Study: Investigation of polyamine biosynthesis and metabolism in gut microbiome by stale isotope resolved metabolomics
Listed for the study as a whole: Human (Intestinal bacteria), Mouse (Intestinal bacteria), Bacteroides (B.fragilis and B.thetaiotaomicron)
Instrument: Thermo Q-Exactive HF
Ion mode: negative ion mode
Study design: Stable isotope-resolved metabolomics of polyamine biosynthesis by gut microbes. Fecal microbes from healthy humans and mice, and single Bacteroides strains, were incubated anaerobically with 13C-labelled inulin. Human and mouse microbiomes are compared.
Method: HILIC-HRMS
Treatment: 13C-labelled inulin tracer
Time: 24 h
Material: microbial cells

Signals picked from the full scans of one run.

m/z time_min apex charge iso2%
179.0325 4.09 6.7e5 - -
148.0501 4.09 6.3e5 - -
150.0568 4.09 5.9e5 - -
71.0117 4.10 7.4e5 - -
146.0434 4.13 1.3e7 1 5
130.0849 4.13 6.9e6 - -
110.9734 4.13 5.6e6 - -
68.9936 4.13 1.8e6 - -
208.0535 4.13 7.3e5 - -
92.0321 4.14 5.7e5 - -
150.0568 4.14 4.6e5 - -
65.0124 4.14 3.8e6 - -
68.9936 4.14 1.9e6 - -
91.0198 4.14 1.8e6 - -
110.9556 4.14 1.5e6 - -
59.0118 4.14 1.4e6 - -
115.0741 4.14 1.2e6 - -
174.0535 4.14 4.7e5 - -
62.9953 4.17 4.9e5 - -
68.9936 4.18 1.5e6 - -
59.0118 4.18 1.1e6 - -
134.0448 4.18 3.5e6 - -
301.1491 4.19 8.6e5 1 -
89.0221 4.20 1.2e7 - -
128.0329 4.21 4.2e6 - -
111.0176 4.21 1.3e7 1 3
199.0699 4.21 2.9e6 - -
91.0198 4.21 2.3e6 1 3
92.0322 4.21 2.1e6 - -
59.0118 4.21 1.6e6 - -
115.0740 4.21 1.5e6 - -
181.0481 4.21 1.3e6 - -
61.9863 4.23 5.3e6 - -
145.9892 4.23 7.0e5 - -
128.0329 4.25 3.6e6 - -
309.0926 4.25 8.9e5 1 -
314.1094 4.25 5.4e5 - -
92.0322 4.26 2.1e6 - -
134.0447 4.27 1.4e7 1 4
128.0329 4.27 4.9e6 - -
